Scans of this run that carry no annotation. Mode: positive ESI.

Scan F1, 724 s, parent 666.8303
283.3466 | 100
630.8208 | 79
618.7873 | 68
190.1724 | 60
631.8042 | 56
370.6684 | 52
663.8240 | 52
142.1256 | 51
195.1781 | 50
477.8582 | 47
247.3121 | 46
431.5136 | 46
176.8385 | 45
318.3878 | 45
538.7533 | 45
555.7222 | 45
663.9186 | 45
603.7274 | 44

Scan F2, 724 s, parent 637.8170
482.6654 | 100
269.2080 | 81
483.6711 | 77
510.7025 | 76
107.1101 | 67
103.0730 | 65
636.0313 | 62
311.3808 | 60
95.1112 | 58
451.5218 | 58
141.1177 | 57
361.3275 | 55
600.8116 | 55
254.0035 | 54
283.1860 | 54
219.0408 | 53
344.3745 | 50
84.9480 | 50

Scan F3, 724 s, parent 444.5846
205.1711 | 100
120.1200 | 82
297.3360 | 82
329.2955 | 81
330.3679 | 80
257.2584 | 78
272.2042 | 78
109.1318 | 76
202.1665 | 73
375.3218 | 73
399.2868 | 71
279.2324 | 66
317.2147 | 63
166.1449 | 62
135.0442 | 58
191.0837 | 57
247.1714 | 57
405.4760 | 54

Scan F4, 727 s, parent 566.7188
564.7775 | 100
109.1329 | 43
203.2186 | 29
301.2323 | 24
194.0015 | 23
256.2066 | 23
144.1535 | 20
218.2699 | 19
305.2516 | 19
172.9100 | 19
135.0433 | 18
512.6953 | 18
166.1542 | 17
359.2256 | 17
564.6681 | 17
309.2906 | 17
149.0615 | 16
192.2389 | 16

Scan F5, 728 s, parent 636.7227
264.3080 | 100
265.3123 | 31
250.2875 | 18
282.3209 | 16
634.6816 | 9
251.2952 | 8
252.3048 | 8
284.3019 | 7
383.2640 | 6
618.7050 | 6
125.1063 | 6
301.1943 | 5
361.3718 | 5
595.6359 | 5
634.5489 | 5
241.3061 | 5
296.3445 | 5
263.3063 | 5

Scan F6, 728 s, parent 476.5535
476.5523 | 100
124.1033 | 26
121.1207 | 18
109.9426 | 17
226.2565 | 15
249.2228 | 15
237.1828 | 14
135.0239 | 14
151.1020 | 13
189.1113 | 13
255.1608 | 13
216.9559 | 12
257.2673 | 12
228.2643 | 11
131.0884 | 11
207.1691 | 11
151.1460 | 9
474.3947 | 9

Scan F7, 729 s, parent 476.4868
476.4832 | 100
473.3923 | 19
139.0592 | 14
246.0746 | 12
423.9223 | 12
146.0865 | 12
309.3431 | 12
226.1400 | 11
242.2447 | 11
316.1627 | 11
251.1265 | 11
210.1856 | 11
441.2952 | 10
295.1785 | 9
430.3392 | 9
207.9037 | 9
252.2334 | 9
375.3078 | 9

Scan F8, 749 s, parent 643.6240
643.6244 | 100
279.2773 | 19
282.3287 | 18
485.5155 | 17
359.0791 | 15
181.1842 | 14
607.4709 | 13
629.7391 | 13
49.9213 | 13
264.3048 | 12
295.0036 | 12
496.6032 | 12
641.6982 | 12
193.1104 | 12
250.2257 | 12
526.3215 | 12
276.1996 | 11
641.5520 | 11

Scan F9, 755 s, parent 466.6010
242.3003 | 100
181.1672 | 51
256.3187 | 50
125.0975 | 44
167.1731 | 44
128.1712 | 40
221.1290 | 40
434.5253 | 37
174.1668 | 36
187.1398 | 35
180.1438 | 34
377.3386 | 33
325.2815 | 32
359.3637 | 32
244.3035 | 28
125.0442 | 27
326.4047 | 25
401.3045 | 24

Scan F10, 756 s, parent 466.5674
466.5672 | 100
242.2820 | 15
228.2603 | 6
214.2556 | 5
270.3227 | 4
123.1350 | 3
91.0685 | 3
166.0805 | 3
243.2767 | 3
215.2606 | 3
256.3053 | 3
174.0490 | 3
208.0538 | 3
314.3900 | 3
464.5314 | 3
249.1690 | 3
335.3844 | 3
341.4182 | 3

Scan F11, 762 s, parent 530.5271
530.5242 | 100
528.5485 | 12
270.3151 | 9
322.3639 | 8
483.3610 | 8
393.2048 | 6
527.3856 | 6
445.0576 | 6
478.6892 | 6
130.0987 | 6
137.1104 | 6
377.2875 | 6
123.0792 | 5
289.1629 | 5
109.0982 | 5
361.3023 | 5
372.2082 | 5
478.8806 | 5

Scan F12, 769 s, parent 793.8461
508.5464 | 100
509.5494 | 46
286.1810 | 23
184.0753 | 17
288.1932 | 13
284.1654 | 12
191.1116 | 11
287.1832 | 10
537.5889 | 10
277.2162 | 9
283.1069 | 8
790.6477 | 8
164.0088 | 8
205.1141 | 8
508.4567 | 8
534.5146 | 8
486.3190 | 7
510.5586 | 7

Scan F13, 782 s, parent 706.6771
184.0740 | 100
339.2849 | 11
133.0905 | 10
211.1280 | 9
482.5322 | 9
195.1447 | 8
134.0738 | 7
205.1119 | 7
271.1295 | 7
429.3068 | 7
197.0871 | 7
222.1452 | 7
428.2366 | 7
510.5587 | 7
581.3418 | 7
703.7317 | 7
132.1017 | 6
185.0796 | 6

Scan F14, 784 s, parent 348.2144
230.1398 | 100
148.0880 | 35
231.1376 | 23
206.1407 | 22
248.1514 | 19
164.9206 | 13
207.1234 | 13
150.1037 | 12
107.0566 | 12
171.1612 | 12
123.0948 | 12
231.1825 | 12
232.1053 | 12
240.2799 | 12
232.1325 | 11
149.0859 | 11
266.1387 | 11
305.1535 | 11

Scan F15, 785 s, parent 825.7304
184.0721 | 100
264.2705 | 57
321.2369 | 33
164.0096 | 32
630.6197 | 29
766.5669 | 23
648.6382 | 21
384.3844 | 21
823.6800 | 18
825.7318 | 18
189.1131 | 18
482.5289 | 17
756.5389 | 17
770.7253 | 17
130.0943 | 16
185.0774 | 16
152.1146 | 16
595.4643 | 16

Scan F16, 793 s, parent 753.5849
184.0731 | 100
753.5878 | 20
388.2858 | 15
725.5680 | 14
185.0766 | 14
186.0754 | 13
125.0142 | 11
609.5207 | 11
164.0075 | 9
573.4685 | 9
120.9692 | 9
191.9941 | 8
146.9860 | 8
416.7924 | 8
694.5207 | 8
153.1337 | 8
402.8057 | 8
389.3029 | 8

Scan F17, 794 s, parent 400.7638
184.0736 | 100
380.2664 | 16
293.1562 | 13
302.1591 | 13
300.1590 | 12
301.1588 | 11
185.0777 | 11
200.1010 | 10
394.2106 | 10
350.1827 | 9
223.0763 | 9
294.1509 | 9
264.0862 | 9
259.1097 | 9
191.0394 | 8
126.0877 | 8
274.2610 | 8
229.0926 | 8

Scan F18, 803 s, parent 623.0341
623.0280 | 100
540.0128 | 74
310.9941 | 34
477.9946 | 34
526.6335 | 27
541.0021 | 26
600.1984 | 25
246.9065 | 25
301.3012 | 23
322.0521 | 23
376.9561 | 23
407.0739 | 23
280.9447 | 22
464.9857 | 21
558.0150 | 21
407.3628 | 21
416.9679 | 21
482.0097 | 21

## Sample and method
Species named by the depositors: Pseudomonas aeruginosa group
MS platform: maXis
Run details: material: sputum culture in artificial CF medium; health: cystic fibrosis; setting: pH 6.5
Data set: WinCF pH Experiments
Repository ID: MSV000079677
